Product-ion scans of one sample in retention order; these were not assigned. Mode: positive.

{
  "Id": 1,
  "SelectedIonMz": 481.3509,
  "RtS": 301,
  "peaks": [[99.081,5],[109.101,8],[152.067,7],[165.126,7],[180.080,6],[194.082,6],[259.210,5],[271.212,7],[281.245,7],[287.137,8],[291.245,6],[311.115,5],[311.261,6],[339.249,10],[344.226,6],[346.293,7],[385.342,7],[397.046,6],[397.317,6],[415.344,5],[423.319,5],[423.341,7],[425.329,5],[429.342,5],[431.352,6],[443.330,6],[443.719,6],[447.344,6],[458.244,7],[463.339,8],[465.360,8],[467.367,8],[469.129,5],[479.311,5],[479.348,9],[481.351,100]]
}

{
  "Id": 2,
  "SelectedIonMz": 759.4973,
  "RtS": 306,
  "peaks": [[89.060,12],[145.110,8],[203.163,7],[212.041,9],[257.056,9],[269.825,8],[276.191,11],[277.221,6],[282.244,14],[299.189,7],[313.192,6],[359.208,7],[367.217,8],[405.275,9],[416.871,8],[417.352,11],[427.360,8],[431.267,9],[459.243,8],[478.312,10],[489.315,10],[489.358,8],[499.269,9],[506.728,7],[518.198,7],[531.293,8],[569.574,8],[617.235,9],[625.220,9],[628.511,6],[631.215,12],[641.393,7],[731.170,7],[757.039,8],[757.564,11],[759.500,100]]
}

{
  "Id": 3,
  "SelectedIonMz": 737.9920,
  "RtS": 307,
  "peaks": [[117.090,19],[125.018,19],[137.098,22],[147.040,24],[188.052,20],[191.004,14],[195.100,26],[196.863,24],[227.122,20],[228.138,20],[239.085,21],[246.142,18],[275.124,23],[289.701,27],[300.802,14],[347.253,19],[358.952,25],[359.121,16],[373.881,22],[403.288,14],[408.233,22],[415.268,22],[437.272,59],[442.312,17],[467.346,17],[503.198,23],[529.301,17],[538.611,25],[557.310,17],[639.251,30],[661.182,21],[700.396,15],[719.305,15],[735.496,30],[736.470,19],[737.989,100]]
}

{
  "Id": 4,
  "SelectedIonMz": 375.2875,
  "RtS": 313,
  "peaks": [[90.971,4],[121.097,3],[167.984,6],[187.007,6],[202.877,7],[242.056,5],[299.256,6],[339.158,8],[343.189,4],[353.169,3],[361.306,6],[373.194,6],[373.264,9],[375.284,100]]
}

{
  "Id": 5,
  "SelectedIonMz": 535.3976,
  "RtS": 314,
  "peaks": [[219.134,3],[251.117,2],[263.237,3],[281.292,2],[294.236,6],[311.219,2],[312.249,5],[337.238,5],[339.250,88],[340.255,17],[341.265,3],[391.320,2],[476.368,2],[484.398,2],[499.291,2],[519.411,2],[532.377,3],[533.380,32],[535.396,100]]
}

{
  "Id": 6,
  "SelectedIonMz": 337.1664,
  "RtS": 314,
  "peaks": [[143.000,10],[145.104,8],[149.129,9],[151.007,9],[153.025,14],[157.014,14],[159.012,11],[167.010,20],[167.036,9],[168.973,8],[174.988,15],[181.056,11],[184.047,8],[185.021,12],[187.051,8],[189.004,25],[190.009,15],[193.031,10],[197.003,8],[199.002,16],[199.025,27],[203.021,10],[209.089,16],[214.046,8],[221.056,8],[221.075,8],[224.128,12],[225.044,24],[239.057,27],[241.067,12],[253.077,9],[277.070,9],[283.088,8],[305.201,8],[335.168,34],[337.168,100]]
}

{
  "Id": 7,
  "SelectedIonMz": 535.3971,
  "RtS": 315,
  "peaks": [[219.137,6],[294.237,2],[312.261,2],[337.233,4],[339.250,93],[340.253,13],[477.355,2],[519.405,4],[532.374,4],[533.320,3],[533.379,18],[535.397,100]]
}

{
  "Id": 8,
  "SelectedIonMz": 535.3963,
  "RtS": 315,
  "peaks": [[105.949,1],[125.095,1],[135.074,2],[141.125,2],[175.144,1],[181.080,1],[191.179,2],[219.132,2],[220.140,1],[245.151,1],[256.236,2],[273.064,2],[274.965,1],[279.229,2],[296.248,2],[301.354,1],[309.206,1],[310.208,1],[319.254,2],[337.234,4],[339.251,69],[340.253,6],[361.279,1],[363.286,1],[376.233,2],[481.374,1],[485.400,2],[499.275,2],[517.396,2],[519.380,3],[521.427,2],[532.371,3],[533.330,2],[533.381,28],[533.691,2],[535.397,100]]
}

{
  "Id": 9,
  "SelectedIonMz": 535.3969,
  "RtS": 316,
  "peaks": [[129.123,7],[141.124,4],[157.122,6],[175.149,4],[176.154,4],[176.980,4],[217.176,4],[219.144,3],[223.165,4],[249.222,9],[263.235,5],[277.215,4],[279.087,4],[295.230,7],[297.107,5],[334.330,3],[339.252,89],[340.253,30],[345.282,4],[353.169,4],[373.334,3],[377.313,4],[389.103,4],[391.292,3],[467.386,4],[499.336,6],[503.405,7],[519.413,4],[520.409,7],[521.406,3],[521.442,7],[532.362,8],[533.269,4],[533.313,5],[533.384,40],[535.399,100]]
}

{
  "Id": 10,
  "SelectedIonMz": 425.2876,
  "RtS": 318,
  "peaks": [[125.099,9],[147.117,5],[167.091,5],[177.120,8],[221.189,6],[293.214,5],[311.289,3],[315.119,6],[327.301,5],[329.904,4],[331.975,7],[358.827,5],[365.189,4],[387.246,3],[387.329,6],[388.323,14],[405.358,6],[406.351,7],[407.341,3],[425.288,100]]
}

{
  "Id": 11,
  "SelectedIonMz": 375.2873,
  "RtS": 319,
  "peaks": [[77.003,3],[107.083,3],[116.073,3],[124.092,2],[205.044,2],[209.081,2],[275.277,2],[291.280,2],[322.986,1],[357.264,2],[366.410,1],[373.153,1],[373.302,1],[375.288,100]]
}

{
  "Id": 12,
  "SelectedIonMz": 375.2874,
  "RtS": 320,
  "peaks": [[80.056,2],[315.166,1],[339.163,2],[348.825,2],[354.175,2],[371.718,1],[373.273,4],[373.358,1],[375.286,100]]
}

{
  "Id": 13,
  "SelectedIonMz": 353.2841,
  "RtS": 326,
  "peaks": [[75.023,52],[89.041,24],[99.064,16],[101.033,18],[111.058,34],[113.078,23],[117.073,27],[121.065,23],[127.092,16],[127.147,28],[132.000,21],[133.067,37],[139.111,20],[147.082,26],[161.102,20],[163.022,26],[167.175,16],[187.027,18],[189.009,34],[189.164,18],[205.016,19],[213.026,32],[215.019,32],[235.237,22],[267.123,23],[288.287,24],[313.300,26],[320.283,17],[331.208,18],[331.262,23],[331.303,100],[331.402,31],[332.220,22],[336.240,24],[351.215,18],[351.303,39]]
}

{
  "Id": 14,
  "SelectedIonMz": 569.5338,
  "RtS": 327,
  "peaks": [[192.831,3],[195.170,2],[249.175,2],[277.217,3],[279.234,4],[281.170,2],[295.226,3],[300.256,3],[310.212,2],[311.309,6],[317.254,4],[341.255,2],[363.339,3],[371.300,2],[391.343,2],[391.374,3],[407.333,3],[423.279,3],[448.360,3],[523.337,2],[525.304,3],[530.290,2],[531.445,4],[532.439,4],[535.328,3],[545.432,2],[549.456,5],[551.414,3],[551.519,7],[552.539,5],[566.379,5],[566.441,4],[566.555,3],[567.342,6],[567.397,10],[569.533,100]]
}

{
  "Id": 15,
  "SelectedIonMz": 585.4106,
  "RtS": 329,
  "peaks": [[269.148,3],[287.151,2],[297.124,4],[299.138,3],[301.244,2],[305.243,11],[339.252,5],[361.231,100],[362.235,20],[363.238,4],[435.186,2],[565.380,3],[571.446,2],[582.382,3],[583.257,5],[583.392,13],[585.411,93]]
}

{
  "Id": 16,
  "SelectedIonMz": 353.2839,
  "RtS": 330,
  "peaks": [[75.025,51],[101.043,18],[131.088,59],[168.181,16],[179.073,24],[205.172,22],[209.082,30],[217.151,28],[249.136,19],[257.228,25],[271.137,22],[274.786,13],[285.008,21],[292.152,13],[295.225,34],[296.221,23],[309.311,45],[311.299,23],[313.290,22],[329.890,12],[330.927,13],[331.303,100],[332.303,39],[351.132,21],[351.181,21],[351.231,25],[351.286,24]]
}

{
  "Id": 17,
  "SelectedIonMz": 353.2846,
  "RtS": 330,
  "peaks": [[75.026,24],[78.000,14],[79.021,23],[81.069,15],[89.041,31],[93.034,11],[95.016,20],[99.118,17],[101.038,14],[113.076,13],[127.078,16],[134.973,12],[135.116,10],[139.145,20],[145.106,14],[148.090,12],[149.102,21],[149.140,15],[190.902,9],[230.135,15],[239.117,11],[255.083,14],[255.142,8],[291.200,9],[304.927,15],[313.199,9],[313.288,29],[314.306,15],[324.940,15],[328.964,12],[330.283,10],[331.301,100],[332.305,27],[335.283,17],[349.311,38],[351.303,11]]
}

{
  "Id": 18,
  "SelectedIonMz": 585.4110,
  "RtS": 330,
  "peaks": [[297.118,4],[299.132,3],[305.172,3],[305.244,25],[306.249,4],[306.280,4],[339.254,4],[361.233,100],[362.238,22],[583.257,6],[583.388,3],[585.413,77]]
}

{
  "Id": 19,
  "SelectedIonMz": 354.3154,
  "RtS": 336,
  "peaks": [[83.085,9],[89.041,11],[93.038,11],[95.084,10],[99.061,18],[103.056,11],[111.114,11],[113.074,17],[114.048,8],[117.074,47],[125.130,6],[128.098,10],[131.041,6],[147.084,18],[149.100,7],[154.165,5],[156.920,8],[159.118,8],[168.185,8],[169.199,12],[201.167,7],[225.202,7],[257.225,8],[273.086,8],[283.238,8],[284.245,8],[295.272,17],[310.020,8],[313.294,15],[314.291,4],[317.324,8],[331.299,100],[332.310,18],[349.316,7],[352.199,6],[354.315,34]]
}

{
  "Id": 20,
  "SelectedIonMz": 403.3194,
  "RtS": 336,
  "peaks": [[77.003,6],[80.949,6],[109.102,4],[137.060,6],[137.131,4],[265.213,4],[266.988,4],[304.339,7],[317.978,6],[322.974,5],[362.269,4],[366.993,4],[384.321,3],[401.287,4],[403.319,100]]
}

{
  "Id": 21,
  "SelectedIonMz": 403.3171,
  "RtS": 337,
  "peaks": [[80.949,3],[137.059,3],[217.856,3],[282.274,3],[314.747,3],[319.974,4],[323.996,3],[328.007,5],[345.240,3],[360.321,5],[366.256,3],[368.259,3],[371.376,4],[401.185,3],[403.320,100]]
}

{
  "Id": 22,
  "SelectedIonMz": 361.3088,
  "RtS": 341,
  "peaks": [[102.043,11],[109.064,9],[149.025,12],[149.136,11],[184.891,7],[205.005,7],[219.874,9],[303.086,15],[359.194,10],[359.365,5],[361.307,100]]
}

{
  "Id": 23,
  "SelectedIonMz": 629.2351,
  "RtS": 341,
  "peaks": [[90.062,10],[131.100,10],[141.088,10],[147.110,11],[164.111,10],[177.009,15],[184.887,9],[200.141,9],[221.104,17],[241.100,9],[273.246,11],[283.113,10],[292.005,10],[301.060,8],[330.255,10],[331.103,99],[332.111,11],[333.112,9],[343.104,100],[344.102,11],[385.295,10],[433.215,8],[439.302,9],[459.336,11],[477.412,8],[515.252,9],[545.261,11],[573.487,8],[583.097,9],[591.360,10],[606.373,9],[627.007,8],[627.359,12],[627.459,10],[627.565,12],[629.231,88]]
}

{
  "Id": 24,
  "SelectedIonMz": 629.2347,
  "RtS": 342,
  "peaks": [[173.134,10],[206.879,14],[223.066,33],[225.041,20],[229.097,9],[266.999,22],[285.020,17],[295.101,9],[296.229,9],[299.061,23],[306.270,10],[331.104,96],[332.107,34],[333.206,10],[341.023,10],[343.106,49],[344.110,15],[355.072,75],[356.074,26],[359.034,13],[363.024,10],[371.103,26],[373.100,24],[389.983,9],[399.258,11],[418.893,12],[429.095,15],[434.288,9],[445.042,10],[446.134,15],[447.114,17],[510.344,10],[594.187,11],[595.488,15],[627.462,10],[629.236,100]]
}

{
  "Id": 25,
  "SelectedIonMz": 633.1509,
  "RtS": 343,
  "peaks": [[164.078,3],[184.056,3],[223.027,3],[223.059,3],[223.074,3],[224.066,4],[225.060,7],[241.208,3],[273.064,3],[281.050,3],[285.016,4],[301.018,3],[301.062,5],[319.083,3],[331.101,9],[335.214,5],[356.063,3],[357.074,6],[358.060,6],[371.105,3],[373.103,13],[375.096,3],[390.116,4],[448.121,5],[465.352,3],[602.134,3],[628.347,3],[630.075,8],[630.229,4],[630.416,6],[630.745,4],[631.084,4],[631.138,3],[631.306,4],[631.458,8],[633.153,100]]
}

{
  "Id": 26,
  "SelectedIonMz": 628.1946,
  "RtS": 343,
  "peaks": [[101.098,10],[113.096,12],[115.075,11],[149.037,10],[200.144,13],[207.031,23],[223.065,55],[224.066,15],[266.997,11],[281.048,30],[285.009,22],[297.078,22],[299.062,21],[301.059,14],[331.104,100],[343.101,27],[343.257,9],[344.108,9],[355.069,74],[356.068,23],[357.066,30],[359.017,16],[361.149,9],[371.098,100],[372.101,24],[373.090,33],[375.185,10],[377.293,9],[415.253,9],[429.092,35],[447.111,13],[460.267,10],[591.409,9],[593.428,13],[624.030,10],[625.316,13]]
}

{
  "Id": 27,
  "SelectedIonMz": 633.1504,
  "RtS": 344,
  "peaks": [[223.066,5],[225.067,5],[226.066,3],[239.061,4],[262.085,3],[267.009,3],[329.242,4],[331.102,19],[332.107,16],[343.098,6],[344.106,8],[345.178,3],[345.288,3],[351.203,3],[356.071,7],[371.095,4],[372.095,12],[373.101,5],[375.105,3],[407.167,3],[429.111,3],[432.097,4],[471.386,3],[478.907,3],[553.872,4],[588.386,3],[589.427,3],[615.457,6],[617.401,3],[630.076,11],[630.263,15],[630.417,7],[630.749,3],[631.222,3],[631.454,10],[633.149,100]]
}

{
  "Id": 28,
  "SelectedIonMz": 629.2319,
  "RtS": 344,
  "peaks": [[101.058,4],[137.007,4],[212.967,4],[213.253,4],[223.064,15],[224.062,8],[225.073,4],[239.091,4],[266.997,18],[285.013,7],[287.091,4],[300.060,4],[301.114,5],[331.103,100],[332.107,20],[333.105,5],[341.021,4],[343.103,42],[352.213,4],[355.069,23],[356.071,4],[357.092,4],[357.221,5],[359.027,6],[362.017,4],[371.098,23],[373.103,12],[429.083,7],[430.083,4],[437.799,4],[445.121,7],[448.123,4],[491.711,4],[536.346,4],[627.261,4],[629.234,74]]
}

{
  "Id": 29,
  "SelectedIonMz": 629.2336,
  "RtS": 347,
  "peaks": [[227.128,3],[255.114,4],[259.124,4],[299.138,12],[330.087,3],[331.104,100],[332.107,16],[333.102,3],[343.102,58],[344.103,12],[353.164,4],[355.066,3],[355.085,3],[371.070,4],[371.108,3],[385.313,3],[392.320,5],[410.776,4],[420.196,3],[422.224,3],[469.320,3],[513.283,3],[530.889,3],[555.277,3],[564.352,3],[575.783,3],[584.237,4],[594.427,4],[613.444,4],[616.333,3],[626.239,3],[626.607,3],[627.371,4],[627.461,8],[627.512,4],[629.234,49]]
}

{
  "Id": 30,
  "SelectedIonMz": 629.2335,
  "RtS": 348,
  "peaks": [[90.036,4],[117.090,4],[138.007,4],[209.071,4],[213.982,4],[217.182,5],[225.046,3],[226.028,3],[270.242,4],[299.111,10],[312.115,3],[317.119,3],[321.096,6],[331.102,100],[332.107,29],[333.111,4],[334.037,4],[343.004,4],[343.102,41],[344.108,13],[363.253,3],[369.183,4],[461.362,6],[529.133,3],[533.437,4],[545.778,4],[567.410,5],[571.464,3],[587.211,3],[588.276,4],[591.399,4],[626.178,3],[626.277,4],[626.438,4],[627.426,4],[629.234,63]]
}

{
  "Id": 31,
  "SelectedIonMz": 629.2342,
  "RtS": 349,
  "peaks": [[116.033,6],[121.013,4],[165.099,5],[199.019,4],[214.161,6],[221.079,3],[223.067,5],[231.178,4],[268.258,4],[273.092,5],[283.106,4],[300.145,5],[309.342,3],[311.222,4],[331.049,3],[331.104,100],[332.106,26],[335.149,5],[343.105,47],[343.148,3],[343.222,3],[344.205,4],[361.230,3],[370.134,3],[399.190,4],[463.301,4],[513.466,4],[555.386,4],[594.419,4],[595.441,6],[607.190,4],[608.208,4],[611.372,4],[614.479,4],[627.432,7],[629.235,81]]
}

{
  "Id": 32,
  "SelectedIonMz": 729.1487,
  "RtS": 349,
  "peaks": [[115.114,10],[117.088,10],[159.145,10],[270.216,10],[272.139,11],[277.202,12],[309.093,11],[317.216,12],[331.108,13],[372.306,10],[387.179,11],[421.365,14],[558.077,17],[567.366,11],[571.043,12],[591.139,16],[591.199,10],[604.095,10],[627.227,10],[631.130,16],[635.125,11],[663.136,27],[685.434,20],[686.430,12],[693.140,100],[694.137,23],[694.182,13],[695.145,16],[708.115,11],[709.142,11],[710.994,10],[711.144,21],[725.072,10],[726.130,21],[726.480,13],[727.335,23]]
}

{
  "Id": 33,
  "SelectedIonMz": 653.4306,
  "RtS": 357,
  "peaks": [[147.096,8],[197.052,8],[200.996,11],[227.072,10],[249.079,7],[253.100,8],[255.076,7],[259.066,7],[265.131,8],[272.968,8],[281.246,9],[361.012,7],[371.169,7],[373.182,35],[375.185,15],[378.866,11],[389.185,7],[391.201,100],[392.193,24],[393.194,21],[394.196,7],[395.188,7],[478.690,8],[485.267,7],[535.011,7],[590.383,8],[597.681,9],[609.433,9],[617.430,7],[619.312,8],[619.426,12],[621.243,9],[621.445,14],[636.472,7],[651.391,10],[653.430,51]]
}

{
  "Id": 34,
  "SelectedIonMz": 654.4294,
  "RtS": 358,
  "peaks": [[153.026,8],[195.074,9],[197.064,9],[201.056,9],[225.052,12],[231.023,8],[235.097,9],[263.240,17],[299.260,26],[315.330,11],[315.931,9],[322.207,8],[322.897,8],[340.163,8],[373.188,48],[375.178,15],[377.830,9],[379.340,12],[391.197,100],[392.203,27],[393.128,9],[393.195,47],[429.302,9],[495.723,7],[533.350,7],[590.421,7],[611.399,7],[614.590,9],[616.926,9],[617.425,12],[619.431,9],[621.472,10],[651.413,14],[651.484,8],[652.515,11],[654.429,44]]
}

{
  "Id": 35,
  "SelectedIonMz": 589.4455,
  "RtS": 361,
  "peaks": [[125.095,6],[137.131,6],[185.009,7],[196.866,15],[197.007,8],[199.113,8],[204.986,10],[268.965,6],[284.799,6],[293.211,8],[299.143,27],[300.143,17],[301.143,6],[329.245,9],[337.228,9],[338.274,9],[343.227,9],[344.222,9],[351.206,7],[366.773,7],[392.890,6],[397.100,7],[408.380,8],[424.811,6],[471.175,8],[484.982,6],[500.856,7],[547.333,8],[552.408,9],[569.507,7],[572.499,7],[586.460,7],[587.392,9],[587.447,9],[587.550,36],[589.441,100]]
}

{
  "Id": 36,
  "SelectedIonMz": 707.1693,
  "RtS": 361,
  "peaks": [[167.055,2],[210.011,2],[277.209,2],[297.083,2],[300.061,2],[301.056,2],[330.100,2],[343.014,2],[355.073,6],[356.070,4],[357.046,2],[357.766,2],[367.777,2],[371.109,3],[372.098,5],[373.101,4],[375.092,2],[381.729,2],[399.728,2],[409.844,2],[432.088,3],[446.121,3],[448.111,2],[462.799,3],[510.386,2],[521.146,2],[522.648,2],[559.466,2],[591.240,2],[623.397,2],[639.026,3],[667.345,2],[673.378,2],[693.406,2],[703.533,3],[707.168,100]]
}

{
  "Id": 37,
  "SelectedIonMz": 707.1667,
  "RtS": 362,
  "peaks": [[133.977,2],[190.999,1],[223.068,2],[227.036,2],[238.156,2],[252.024,1],[266.014,2],[281.047,1],[285.012,2],[298.017,2],[298.097,2],[300.057,2],[300.803,1],[301.061,2],[341.217,2],[355.072,5],[356.071,3],[357.073,3],[358.063,3],[370.800,2],[371.093,3],[372.103,3],[373.095,2],[430.096,2],[445.125,3],[446.128,3],[447.115,2],[449.116,3],[561.647,2],[563.237,1],[608.399,2],[675.410,2],[686.379,2],[697.854,2],[705.467,2],[707.170,100]]
}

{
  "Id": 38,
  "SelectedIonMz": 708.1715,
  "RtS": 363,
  "peaks": [[80.948,3],[223.070,4],[224.068,3],[243.847,3],[245.151,2],[256.815,3],[297.080,2],[298.078,2],[300.078,3],[301.058,3],[302.074,3],[324.941,4],[343.014,3],[357.063,3],[372.101,2],[373.105,5],[374.090,5],[374.929,3],[382.297,3],[400.054,2],[406.746,2],[427.120,2],[447.134,4],[448.123,4],[492.833,3],[569.277,3],[596.673,3],[621.495,3],[642.491,4],[679.456,3],[679.709,2],[688.790,3],[704.471,2],[705.969,3],[706.472,5],[708.170,100]]
}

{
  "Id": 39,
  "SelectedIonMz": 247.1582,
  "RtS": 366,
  "peaks": [[116.972,3],[118.972,4],[121.061,3],[124.086,100],[125.089,10],[148.077,5],[149.093,4],[189.989,3],[190.995,3],[229.110,3],[235.917,3]]
}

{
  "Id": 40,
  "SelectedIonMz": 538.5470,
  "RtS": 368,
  "peaks": [[281.293,26],[282.279,100],[283.281,15],[284.282,4],[299.304,42],[300.315,7],[489.808,2],[535.465,3],[538.541,21]]
}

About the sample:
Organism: Homo sapiens
MS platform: maXis
Dataset: DrugMetabolism
